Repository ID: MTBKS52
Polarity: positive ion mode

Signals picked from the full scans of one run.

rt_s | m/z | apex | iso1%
852 | 449.259 | 7.5e0 | -
852 | 715.203 | 7.1e0 | -
852 | 115.972 | 2.6e1 | -
852 | 102.097 | 1.0e1 | -
852 | 114.017 | 8.1e0 | -
853 | 663.474 | 7.1e0 | -
853 | 424.393 | 6.1e0 | -
853 | 113.022 | 2.8e1 | -
853 | 480.469 | 1.1e1 | -
853 | 566.563 | 7.1e0 | -
853 | 538.537 | 6.8e0 | -
853 | 520.500 | 5.1e0 | -
854 | 186.986 | 3.4e1 | -
854 | 140.474 | 6.1e0 | -
854 | 199.180 | 5.1e0 | -
854 | 476.445 | 5.1e0 | -
854 | 156.996 | 1.1e1 | -
855 | 245.891 | 3.0e1 | -
855 | 100.018 | 2.2e1 | -
855 | 284.918 | 2.0e1 | -
855 | 453.427 | 9.1e0 | -
855 | 506.491 | 6.1e0 | -
855 | 619.616 | 5.1e0 | -
855 | 550.538 | 1.0e1 | -
855 | 114.017 | 8.1e0 | -
856 | 270.107 | 3.1e1 | -
856 | 541.213 | 1.5e1 | -
856 | 101.511 | 1.2e1 | -
856 | 639.143 | 1.0e1 | -
856 | 125.978 | 9.1e0 | -
856 | 504.465 | 7.1e0 | -
856 | 287.922 | 7.1e0 | -
856 | 311.266 | 4.4e1 | -
856 | 113.971 | 1.6e1 | -
857 | 165.997 | 1.4e1 | -
857 | 156.992 | 1.0e1 | -
857 | 496.411 | 7.1e0 | -
857 | 111.981 | 5.1e0 | -
858 | 302.993 | 1.1e1 | -
858 | 117.964 | 1.0e1 | -
858 | 186.991 | 3.2e1 | -
858 | 270.102 | 2.6e1 | -
858 | 102.127 | 9.3e0 | -
858 | 483.260 | 9.1e0 | -
858 | 391.822 | 6.1e0 | -
859 | 223.996 | 3.2e1 | -
859 | 110.022 | 1.7e1 | -
859 | 494.476 | 8.1e0 | -
859 | 241.888 | 1.8e1 | -
859 | 114.020 | 1.2e1 | -
860 | 478.455 | 9.1e0 | -
860 | 245.886 | 2.1e1 | -
860 | 102.093 | 9.1e0 | -
860 | 225.002 | 9.1e0 | -
860 | 154.972 | 7.1e0 | -
861 | 443.343 | 1.6e1 | -
861 | 621.623 | 5.1e0 | -
862 | 100.963 | 1.0e1 | -
862 | 338.351 | 9.1e0 | -
862 | 490.451 | 7.1e0 | -
862 | 541.206 | 2.8e1 | -
862 | 270.107 | 2.2e1 | -
862 | 156.999 | 7.1e0 | -
862 | 506.506 | 4.1e0 | -
863 | 539.207 | 3.2e1 | -
863 | 101.075 | 2.7e1 | -
863 | 466.443 | 1.4e1 | -
863 | 158.966 | 9.1e0 | -
863 | 364.346 | 8.1e0 | -
863 | 185.994 | 8.1e0 | -
863 | 578.576 | 7.1e0 | -
864 | 141.994 | 2.4e1 | -
864 | 102.132 | 1.5e1 | -
864 | 685.128 | 1.2e1 | -
864 | 125.978 | 1.1e1 | -
864 | 576.555 | 8.1e0 | -
864 | 537.204 | 7.1e0 | -
865 | 141.967 | 3.1e1 | -
865 | 505.259 | 2.9e1 | -
865 | 454.449 | 1.2e1 | -
865 | 564.573 | 9.1e0 | -
865 | 149.025 | 5.1e0 | -
865 | 110.024 | 1.5e1 | -
865 | 464.450 | 6.1e0 | -
866 | 452.403 | 1.2e1 | -
866 | 291.624 | 1.2e1 | -
866 | 138.985 | 1.5e1 | -
866 | 422.391 | 1.2e1 | -
866 | 304.994 | 7.1e0 | -
866 | 101.969 | 7.1e0 | -
867 | 478.445 | 1.1e1 | -
867 | 399.314 | 1.0e1 | -
867 | 540.541 | 9.1e0 | -
867 | 467.287 | 2.3e1 | -
867 | 141.962 | 2.3e1 | -
867 | 165.996 | 1.7e1 | -
867 | 244.896 | 1.0e1 | -
868 | 113.966 | 1.7e1 | -
868 | 604.591 | 1.0e1 | -
868 | 469.484 | 5.1e0 | -
868 | 113.020 | 3.5e1 | -
868 | 101.508 | 1.1e1 | -
868 | 609.598 | 5.1e0 | -
869 | 145.959 | 1.8e1 | -
869 | 602.560 | 9.3e0 | -
869 | 577.572 | 6.1e0 | -
869 | 483.293 | 1.1e1 | -
869 | 117.963 | 1.1e1 | -
869 | 138.989 | 1.0e1 | -
869 | 927.227 | 5.1e0 | -
870 | 314.286 | 3.4e1 | -
870 | 142.995 | 2.0e1 | -
870 | 160.985 | 6.1e0 | -
870 | 507.283 | 2.5e1 | -
870 | 302.990 | 1.9e1 | -
870 | 113.971 | 1.2e1 | -
870 | 687.138 | 1.0e1 | -
871 | 183.972 | 9.1e0 | -
871 | 660.652 | 7.1e0 | -
871 | 485.302 | 2.2e1 | -
871 | 290.621 | 9.1e0 | -
872 | 144.985 | 1.6e1 | -
872 | 532.502 | 1.0e1 | -
873 | 505.268 | 2.3e1 | -
873 | 165.998 | 2.1e1 | -
873 | 541.212 | 3.6e1 | -
873 | 245.887 | 2.9e1 | -
873 | 480.466 | 1.9e1 | -
873 | 592.582 | 1.2e1 | -
873 | 125.974 | 8.1e0 | -
873 | 147.949 | 5.1e0 | -
874 | 284.924 | 2.3e1 | -
874 | 302.983 | 2.0e1 | -
874 | 567.571 | 7.1e0 | -
874 | 128.952 | 6.1e0 | -
875 | 282.930 | 5.1e0 | -
875 | 185.997 | 8.1e0 | -
875 | 508.288 | 7.1e0 | -
875 | 654.609 | 5.1e0 | -
876 | 145.963 | 4.1e1 | -
876 | 115.967 | 2.2e1 | -
876 | 550.541 | 1.4e1 | -
876 | 526.450 | 8.1e0 | -
876 | 125.968 | 6.7e0 | -
876 | 539.205 | 3.0e1 | -
876 | 468.470 | 1.2e1 | -
876 | 494.481 | 1.1e1 | -
876 | 183.968 | 9.1e0 | -
876 | 541.450 | 5.3e0 | -
877 | 245.883 | 2.6e1 | -
877 | 102.133 | 1.6e1 | -
877 | 165.994 | 1.6e1 | -
877 | 137.972 | 1.4e1 | -
877 | 546.521 | 9.1e0 | -
877 | 568.592 | 9.1e0 | -
877 | 541.208 | 2.5e1 | -
877 | 183.974 | 1.0e1 | -
878 | 186.985 | 3.3e1 | -
878 | 338.332 | 1.3e1 | -
878 | 537.518 | 6.1e0 | -
879 | 721.396 | 1.0e1 | -
879 | 582.594 | 7.1e0 | -
879 | 448.261 | 2.1e1 | -
879 | 639.311 | 1.7e1 | -
879 | 101.970 | 8.1e0 | -
879 | 100.958 | 7.8e0 | -
879 | 225.005 | 7.1e0 | -
880 | 186.989 | 3.3e1 | -
880 | 659.302 | 1.9e1 | -
880 | 270.105 | 1.9e1 | -
880 | 618.595 | 1.5e1 | -
880 | 572.541 | 8.1e0 | -
880 | 596.622 | 8.1e0 | -
880 | 115.969 | 2.5e1 | -
880 | 449.266 | 2.2e1 | -
880 | 144.991 | 1.6e1 | -
880 | 639.157 | 1.5e1 | -
880 | 530.476 | 9.1e0 | -
880 | 124.973 | 7.1e0 | -
880 | 391.826 | 7.0e0 | -
880 | 716.214 | 5.1e0 | -
881 | 311.266 | 2.9e1 | -
881 | 492.468 | 1.4e1 | -
881 | 101.075 | 3.3e1 | -
881 | 530.476 | 9.1e0 | -
882 | 539.199 | 3.1e1 | -
882 | 522.514 | 1.3e1 | -
882 | 110.019 | 1.3e1 | -
882 | 514.544 | 4.2e0 | -
882 | 241.894 | 1.9e1 | -
882 | 101.509 | 1.0e1 | -
882 | 102.514 | 6.1e0 | -
882 | 600.558 | 5.1e0 | -
883 | 145.958 | 2.1e1 | -
883 | 247.880 | 9.1e0 | -
883 | 114.020 | 7.5e0 | -
883 | 665.675 | 5.4e0 | -
883 | 566.575 | 1.4e1 | -
883 | 623.660 | 6.1e0 | -
884 | 524.514 | 1.7e1 | -
